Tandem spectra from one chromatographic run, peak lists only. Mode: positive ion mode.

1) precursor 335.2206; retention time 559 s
107.083|3, 133.098|4, 137.139|3, 149.025|6, 168.030|4, 208.145|4, 223.094|3, 249.224|3, 274.224|2, 277.213|5, 277.264|3, 292.270|3, 293.169|3, 306.271|2, 315.271|5, 317.242|3, 319.264|3, 319.300|3, 333.167|32, 333.234|3, 333.281|9, 333.317|6, 335.218|100

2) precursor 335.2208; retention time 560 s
93.067|4, 168.029|6, 175.116|4, 177.106|4, 185.138|4, 223.095|3, 224.099|3, 249.224|3, 293.169|3, 295.258|4, 304.305|4, 315.218|2, 317.288|5, 318.212|3, 319.303|5, 332.340|3, 333.166|22, 333.226|3, 333.276|10, 335.219|100

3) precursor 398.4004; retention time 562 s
109.102|12, 124.997|6, 136.114|6, 137.101|8, 145.105|6, 147.114|10, 161.104|10, 173.097|19, 174.097|6, 175.111|8, 183.074|8, 184.073|12, 185.068|7, 189.125|5, 191.107|12, 192.114|13, 210.112|11, 227.096|6, 255.169|10, 259.205|7, 285.179|6, 291.100|7, 309.105|7, 309.209|8, 379.299|10, 381.316|11, 383.289|5, 398.398|100

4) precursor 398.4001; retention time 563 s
58.891|8, 125.000|11, 133.102|8, 136.116|11, 147.082|10, 147.123|8, 153.057|8, 158.072|8, 173.098|41, 183.071|9, 184.075|7, 191.105|24, 192.109|10, 208.145|8, 211.145|8, 217.119|9, 227.153|9, 236.164|8, 239.163|8, 309.106|9, 309.213|11, 340.343|9, 355.257|10, 377.325|10, 379.301|22, 383.334|8, 396.341|8, 398.396|100

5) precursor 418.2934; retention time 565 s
111.079|8, 169.058|8, 171.094|14, 184.073|10, 199.143|6, 209.133|6, 223.145|9, 271.235|17, 398.849|9, 415.322|6, 416.322|7, 418.291|100

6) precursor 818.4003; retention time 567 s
103.075|3, 148.044|3, 149.018|3, 168.078|11, 184.074|100, 185.078|8, 186.075|3, 194.994|4, 287.185|4, 307.071|7, 335.240|3, 337.242|3, 359.213|4, 365.262|3, 495.313|4, 633.390|30, 634.387|9, 635.388|4, 637.500|3, 790.281|3, 800.387|9, 814.636|4, 815.496|9, 815.540|4, 816.579|4, 818.397|16

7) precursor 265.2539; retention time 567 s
50.954|9, 91.054|9, 95.082|10, 105.068|6, 107.085|8, 109.102|11, 111.082|8, 123.081|7, 125.101|10, 126.966|9, 127.108|13, 135.085|7, 135.117|8, 136.090|7, 137.092|7, 143.165|8, 161.138|8, 165.134|7, 168.141|9, 187.148|6, 193.153|8, 203.141|7, 205.166|8, 234.223|10, 249.254|8, 250.221|8, 263.236|100, 265.252|96

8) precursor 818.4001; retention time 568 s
168.076|6, 184.073|100, 185.072|4, 196.079|4, 224.033|4, 273.096|4, 307.067|6, 363.093|4, 509.319|3, 633.390|26, 634.396|7, 800.378|6, 815.494|3, 816.574|3, 818.395|17

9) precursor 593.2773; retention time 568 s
134.095|4, 140.117|4, 156.088|4, 184.073|9, 199.151|5, 206.093|4, 221.132|6, 234.151|6, 301.680|4, 308.262|5, 312.287|5, 341.246|4, 353.289|7, 432.188|6, 434.248|7, 459.219|5, 460.229|8, 461.228|8, 476.255|5, 505.219|7, 506.220|5, 533.256|34, 534.258|12, 576.263|5, 590.364|7, 590.430|5, 591.484|4, 593.277|100

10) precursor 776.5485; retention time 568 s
87.981|4, 119.085|4, 124.998|5, 131.088|3, 168.051|4, 184.074|100, 185.076|9, 205.082|4, 255.209|4, 277.224|3, 279.196|5, 290.255|4, 314.181|5, 366.137|5, 467.369|4, 490.086|5, 516.371|4, 545.475|4, 562.483|5, 576.498|4, 591.563|5, 592.606|5, 738.491|3, 739.544|4, 773.401|3, 773.602|3, 774.469|5, 774.995|4

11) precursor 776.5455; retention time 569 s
104.106|3, 124.999|4, 177.106|3, 177.166|3, 184.073|100, 185.075|5, 337.107|4, 465.311|3, 466.316|3, 544.478|3, 591.572|5, 633.400|3, 772.525|3, 773.579|3, 774.530|5, 776.538|39

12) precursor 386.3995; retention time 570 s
113.076|7, 146.110|7, 184.071|6, 187.146|7, 211.165|7, 235.134|6, 274.228|6, 284.079|7, 351.302|6, 384.185|5, 384.377|14, 386.398|100

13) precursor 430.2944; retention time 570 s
49.038|9, 143.028|8, 169.065|9, 179.107|10, 184.073|10, 193.122|15, 207.130|6, 223.202|8, 227.150|11, 270.204|8, 303.238|5, 313.279|8, 318.164|10, 363.195|6, 369.297|8, 393.354|6, 395.317|9, 410.136|8, 413.323|13, 427.316|15, 428.316|7, 428.423|6, 430.293|100

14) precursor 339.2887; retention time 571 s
99.076|7, 109.070|8, 111.999|7, 142.110|6, 223.206|7, 227.255|7, 249.147|5, 265.243|6, 293.175|8, 296.181|7, 321.319|5, 337.104|82, 337.197|15, 337.280|8, 337.326|12, 339.286|100

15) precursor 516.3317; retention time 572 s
131.116|7, 133.097|6, 137.062|7, 175.114|8, 184.074|7, 203.125|9, 205.123|5, 220.128|5, 221.112|4, 230.112|5, 248.127|14, 251.241|18, 265.261|7, 266.135|12, 281.243|4, 317.161|7, 325.277|6, 344.181|4, 355.239|5, 366.723|7, 456.310|13, 479.329|4, 513.376|6, 516.328|100

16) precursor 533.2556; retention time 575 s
182.090|9, 273.224|14, 277.233|9, 317.167|8, 333.181|7, 405.343|8, 459.258|9, 470.247|9, 471.255|10, 485.194|13, 486.211|8, 487.312|7, 488.234|8, 489.212|10, 500.224|16, 501.221|7, 502.235|11, 505.250|15, 506.262|6, 515.245|63, 516.247|24, 517.252|10, 517.349|7, 521.245|8, 530.423|9, 531.232|8, 531.329|10, 533.251|100

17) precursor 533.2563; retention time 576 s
105.065|6, 157.048|6, 184.072|11, 333.164|10, 444.236|8, 448.230|7, 458.231|7, 461.225|8, 472.193|6, 472.244|7, 473.231|9, 476.249|10, 485.209|6, 486.197|8, 487.250|8, 489.252|6, 490.324|6, 500.215|11, 501.228|10, 502.234|12, 504.258|9, 505.248|11, 515.247|55, 516.247|26, 519.244|6, 531.212|6, 531.382|11, 533.253|100

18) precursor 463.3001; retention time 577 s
124.997|9, 184.075|10, 187.155|9, 201.089|7, 226.219|8, 238.223|7, 239.149|9, 245.111|6, 251.248|6, 267.218|8, 275.160|9, 307.080|8, 351.193|12, 355.220|10, 443.350|7, 445.327|7, 445.362|6, 460.283|6, 460.423|6, 461.316|14, 461.368|12, 463.297|100

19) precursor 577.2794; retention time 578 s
135.121|6, 168.047|6, 170.123|8, 183.113|7, 184.072|23, 197.135|6, 206.114|6, 211.148|8, 221.097|9, 223.145|6, 232.130|6, 271.153|8, 283.237|6, 311.256|8, 333.153|6, 334.161|8, 337.101|7, 373.201|17, 408.240|6, 412.819|8, 521.218|13, 521.404|8, 574.307|8, 574.355|8, 574.389|6, 575.388|7, 575.421|9, 577.278|100

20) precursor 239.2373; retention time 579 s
95.084|26, 96.089|7, 107.087|21, 109.099|8, 111.078|7, 113.058|6, 113.089|8, 122.094|6, 125.133|6, 151.142|6, 153.128|8, 156.976|7, 159.096|9, 164.145|9, 183.135|11, 197.109|6, 200.971|9, 206.190|8, 221.203|6, 221.228|12, 237.184|13, 237.222|100

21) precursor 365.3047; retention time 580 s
91.054|3, 121.096|3, 122.103|4, 133.115|3, 139.076|4, 155.014|3, 157.100|4, 159.116|5, 184.082|2, 197.136|3, 199.151|4, 347.328|2, 357.666|3, 363.226|4, 363.293|14, 365.303|100

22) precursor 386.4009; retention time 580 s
136.081|4, 161.092|5, 179.177|5, 184.076|11, 186.085|4, 283.258|3, 294.289|5, 313.258|3, 343.292|3, 345.234|3, 347.227|4, 368.380|5, 383.311|3, 384.309|5, 386.399|100

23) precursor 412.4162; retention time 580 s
125.001|7, 133.098|7, 147.114|5, 157.099|6, 158.074|8, 161.098|7, 170.110|6, 173.093|47, 174.100|6, 174.125|5, 175.110|24, 184.073|11, 191.108|45, 192.108|12, 199.116|5, 203.145|8, 207.156|6, 215.143|9, 311.160|6, 351.901|5, 369.232|6, 391.338|5, 392.327|8, 393.314|16, 394.318|8, 402.770|5, 410.270|5, 412.415|100

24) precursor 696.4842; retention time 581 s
124.997|5, 138.090|5, 167.143|7, 184.074|28, 185.075|5, 186.085|5, 197.222|5, 272.184|6, 333.168|7, 337.104|5, 359.296|8, 365.302|20, 386.396|8, 387.400|4, 390.207|4, 430.142|5, 433.303|5, 467.346|5, 511.470|100, 512.477|28, 513.473|11, 563.284|6, 580.246|5, 662.464|5, 664.484|7, 693.470|8, 694.450|4, 696.475|32

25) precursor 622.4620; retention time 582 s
109.023|10, 121.079|9, 122.038|9, 126.031|38, 166.069|9, 178.095|13, 184.074|15, 191.142|9, 192.073|10, 266.273|11, 295.091|9, 333.175|14, 337.105|13, 355.334|10, 358.754|9, 400.291|10, 481.783|9, 529.332|10, 530.328|8, 590.518|9, 604.446|100, 605.453|53, 606.460|20, 619.224|9, 619.390|14, 620.380|18, 620.438|9, 622.454|15

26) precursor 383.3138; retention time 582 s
163.143|10, 203.060|9, 256.167|9, 271.206|6, 336.270|14, 342.202|7, 345.272|10, 351.285|6, 353.881|9, 362.750|9, 365.305|13, 366.377|6, 380.306|13, 381.241|10, 381.287|16, 383.312|100

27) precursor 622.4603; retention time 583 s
109.008|7, 124.999|8, 126.031|29, 133.105|8, 138.030|8, 149.130|12, 225.160|8, 231.214|6, 281.101|6, 285.116|9, 300.221|9, 311.262|8, 325.293|8, 333.205|6, 337.106|9, 339.197|6, 384.332|8, 409.257|6, 461.418|8, 530.321|8, 563.346|7, 564.357|6, 586.425|9, 604.447|100, 605.451|63, 606.450|23, 619.365|12, 622.455|24

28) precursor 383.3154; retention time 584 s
105.069|20, 109.102|12, 133.100|11, 147.124|13, 157.102|22, 161.130|14, 185.079|11, 185.137|12, 205.188|14, 210.135|9, 211.148|11, 213.163|9, 227.182|9, 298.184|14, 313.263|12, 336.268|9, 338.333|10, 341.172|11, 349.321|9, 363.289|13, 363.320|13, 365.328|16, 375.315|13, 381.292|19, 383.312|100

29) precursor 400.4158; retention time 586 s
128.066|3, 135.081|3, 147.079|4, 149.128|3, 155.083|5, 163.150|3, 173.096|10, 174.098|5, 175.110|8, 184.078|3, 187.109|3, 191.105|13, 192.110|3, 199.140|3, 205.120|2, 213.127|6, 215.147|3, 217.199|4, 257.190|4, 273.173|3, 291.108|3, 301.180|3, 381.314|12, 382.319|5, 383.324|4, 385.309|4, 398.395|10, 400.415|100

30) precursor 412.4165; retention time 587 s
95.085|8, 105.067|9, 133.100|12, 149.094|7, 150.143|9, 151.114|10, 155.093|8, 161.094|12, 163.091|8, 163.151|10, 173.096|21, 174.095|7, 184.073|36, 189.127|7, 191.106|19, 197.127|7, 210.132|6, 223.149|10, 237.169|6, 251.181|7, 261.227|7, 379.302|13, 391.329|9, 392.340|17, 393.318|11, 395.280|7, 397.314|7, 412.414|100

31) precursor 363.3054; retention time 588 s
61.005|8, 105.075|8, 107.085|7, 109.105|6, 131.091|7, 142.080|18, 149.021|25, 149.132|5, 157.100|36, 158.098|7, 159.116|34, 185.130|8, 208.124|6, 221.047|6, 237.160|6, 253.195|7, 295.727|8, 337.275|8, 361.198|6, 361.298|16, 363.305|100

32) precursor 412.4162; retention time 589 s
59.922|9, 98.989|9, 107.088|15, 133.101|13, 145.107|12, 161.130|12, 169.100|16, 173.093|17, 184.077|19, 190.167|9, 191.106|10, 195.138|9, 199.141|11, 209.159|9, 215.145|12, 283.185|9, 314.971|8, 362.243|10, 379.301|13, 391.334|23, 392.337|20, 393.315|14, 394.366|12, 394.400|10, 397.312|42, 402.326|10, 410.299|11, 412.413|100

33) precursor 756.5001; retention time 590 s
124.998|10, 147.117|7, 151.072|12, 155.086|7, 166.066|9, 184.073|100, 185.075|9, 187.102|6, 231.132|5, 308.325|7, 333.162|7, 342.302|7, 357.226|5, 391.231|7, 397.341|6, 400.408|9, 425.315|6, 477.319|5, 496.477|8, 575.490|8, 647.446|12, 720.495|5, 736.520|12, 753.402|9, 754.378|6, 754.510|9, 754.566|7, 756.489|43

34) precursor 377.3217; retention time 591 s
111.119|6, 123.122|5, 142.083|6, 155.013|9, 155.085|9, 157.102|56, 158.106|5, 159.118|9, 171.121|10, 183.108|6, 184.073|5, 185.131|5, 196.126|7, 197.137|9, 212.149|7, 223.152|6, 251.185|8, 252.184|11, 267.264|5, 276.171|6, 293.229|4, 341.301|7, 357.278|5, 357.314|5, 363.304|7, 375.252|7, 375.306|18, 377.319|100

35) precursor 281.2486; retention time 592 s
95.085|13, 102.094|18, 108.078|13, 111.083|17, 116.110|15, 121.102|25, 126.098|16, 149.021|28, 150.127|11, 155.108|12, 167.144|24, 185.192|15, 209.191|12, 223.208|11, 234.228|13, 235.244|12, 261.256|14, 263.241|24, 279.165|16, 279.268|100, 281.248|69

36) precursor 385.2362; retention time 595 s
121.101|6, 157.099|6, 184.075|4, 191.178|5, 196.118|4, 223.147|3, 275.276|3, 293.284|13, 294.282|5, 343.234|6, 364.303|14, 365.310|6, 366.374|5, 367.318|14, 368.324|4, 369.191|5, 382.301|6, 383.321|4, 383.377|6, 385.234|100

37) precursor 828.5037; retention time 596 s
184.073|100, 185.073|17, 204.102|7, 208.000|15, 277.174|13, 311.291|8, 317.171|11, 335.189|8, 400.413|47, 401.415|24, 402.422|10, 415.259|8, 457.289|9, 518.264|8, 563.449|8, 577.516|11, 605.347|9, 625.489|8, 643.487|52, 644.406|9, 644.490|22, 741.470|11, 742.458|8, 743.478|10, 812.573|7, 825.496|9, 826.576|10, 828.496|73

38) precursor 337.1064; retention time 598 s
149.093|8, 279.270|7, 321.315|7, 335.180|5, 335.289|8, 337.105|100

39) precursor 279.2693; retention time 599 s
109.088|5, 119.083|12, 121.101|6, 123.077|10, 137.097|5, 149.023|22, 153.130|7, 181.164|6, 219.058|8, 219.209|12, 222.012|7, 223.135|7, 247.228|7, 276.997|6, 277.150|6, 277.183|10, 277.251|43, 279.269|100

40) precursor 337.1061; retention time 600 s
80.878|7, 99.007|13, 124.077|5, 175.077|6, 192.178|6, 203.071|8, 249.147|7, 293.181|10, 296.230|8, 335.181|16, 335.212|6, 337.102|100

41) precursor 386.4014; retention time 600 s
93.067|5, 123.118|7, 135.106|9, 147.116|8, 185.079|9, 237.167|8, 283.264|6, 293.283|13, 294.288|10, 319.992|8, 345.280|9, 367.322|7, 368.383|6, 386.398|100

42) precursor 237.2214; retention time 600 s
111.082|5, 123.113|7, 126.090|5, 168.142|5, 183.139|10, 219.173|6, 235.168|25, 235.205|17, 237.220|100

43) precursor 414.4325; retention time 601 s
105.068|5, 129.076|5, 135.117|8, 143.084|8, 147.118|14, 148.051|5, 156.095|5, 161.097|5, 173.097|22, 184.073|5, 185.072|5, 191.108|15, 215.140|7, 221.103|5, 241.196|7, 271.209|5, 286.195|6, 394.358|5, 395.281|6, 395.327|21, 396.331|8, 396.367|5, 396.411|9, 411.329|10, 412.331|16, 412.377|5, 412.416|18, 414.429|100

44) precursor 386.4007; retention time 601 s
133.101|7, 145.108|5, 159.115|10, 160.124|6, 161.130|13, 184.077|13, 185.154|9, 210.147|5, 213.164|7, 227.174|5, 325.311|7, 366.321|9, 367.333|17, 368.335|10, 383.338|5, 384.324|11, 384.365|5, 386.401|100

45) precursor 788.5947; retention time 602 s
109.102|5, 124.997|5, 144.102|4, 164.142|10, 169.102|4, 175.148|5, 184.073|100, 194.145|4, 209.136|5, 255.213|8, 290.253|9, 381.296|5, 394.175|4, 430.051|4, 437.246|4, 466.380|4, 479.310|4, 576.490|5, 577.499|5, 605.575|4, 607.491|9, 608.531|5, 610.547|5, 738.548|5, 770.576|6, 785.496|6, 786.586|8, 788.604|14

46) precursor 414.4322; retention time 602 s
109.103|2, 133.100|3, 145.102|2, 147.117|3, 157.111|2, 159.116|4, 173.099|5, 177.123|2, 184.074|7, 191.104|2, 196.120|2, 197.130|3, 211.154|2, 217.170|3, 227.177|2, 250.105|2, 263.195|2, 296.210|2, 301.271|2, 363.289|2, 379.290|2, 395.362|3, 396.344|2, 397.412|2, 412.320|2, 412.371|3, 412.414|11, 414.429|100

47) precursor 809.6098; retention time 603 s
104.107|8, 124.998|12, 137.062|11, 142.078|12, 149.135|12, 184.073|100, 185.078|10, 203.143|26, 209.126|9, 229.156|9, 231.172|9, 233.155|17, 267.174|11, 277.180|20, 364.212|10, 400.414|16, 401.429|14, 414.426|16, 431.349|9, 433.386|9, 596.440|10, 630.554|11, 789.509|9, 805.566|11, 806.517|23, 807.508|11, 807.655|29, 809.609|99

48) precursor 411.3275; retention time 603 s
109.099|37, 131.084|21, 143.079|18, 173.096|25, 175.111|32, 179.083|21, 184.074|62, 187.143|22, 191.108|65, 195.115|30, 197.133|20, 201.165|18, 209.133|30, 224.166|17, 227.148|34, 269.192|19, 285.222|20, 287.203|21, 327.301|18, 374.291|22, 380.288|21, 393.308|24, 394.339|18, 395.329|30, 396.418|24, 402.824|20, 409.299|61, 411.329|100

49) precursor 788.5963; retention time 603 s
125.999|5, 127.114|6, 133.103|5, 147.056|5, 155.087|4, 184.074|100, 185.077|11, 186.078|5, 194.148|5, 209.147|5, 218.152|5, 333.158|6, 341.367|5, 401.416|6, 433.319|8, 479.311|5, 480.321|7, 558.484|5, 576.500|6, 605.578|6, 607.485|6, 738.546|4, 757.431|5, 768.521|7, 770.516|5, 770.570|6, 786.583|14, 788.603|19

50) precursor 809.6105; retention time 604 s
95.046|8, 124.999|11, 133.103|8, 146.105|8, 157.099|12, 163.120|12, 177.128|7, 184.074|100, 185.078|9, 186.082|8, 203.144|11, 229.154|10, 233.151|8, 234.155|7, 251.172|7, 273.227|8, 277.177|17, 400.413|12, 451.323|7, 603.523|7, 622.520|14, 630.478|11, 717.530|16, 789.516|9, 789.586|7, 806.520|9, 807.651|47, 809.609|65

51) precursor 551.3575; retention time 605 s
104.107|43, 124.999|21, 150.126|7, 161.061|8, 165.090|10, 167.069|16, 179.070|6, 183.073|9, 184.073|45, 185.080|20, 207.066|21, 210.163|7, 211.163|9, 225.080|19, 226.079|7, 237.114|8, 269.114|7, 379.208|12, 422.312|6, 437.220|7, 437.299|7, 439.233|11, 491.338|9, 548.483|34, 549.340|76, 549.405|14, 549.487|12, 551.355|100

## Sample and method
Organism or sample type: Cyanobacteria
MS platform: maXis
Preparation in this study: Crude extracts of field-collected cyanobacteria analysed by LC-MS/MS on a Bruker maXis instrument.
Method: maXis LC-MS/MS
Material: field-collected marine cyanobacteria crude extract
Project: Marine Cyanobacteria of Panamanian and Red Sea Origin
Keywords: cyanobacteria
Accession: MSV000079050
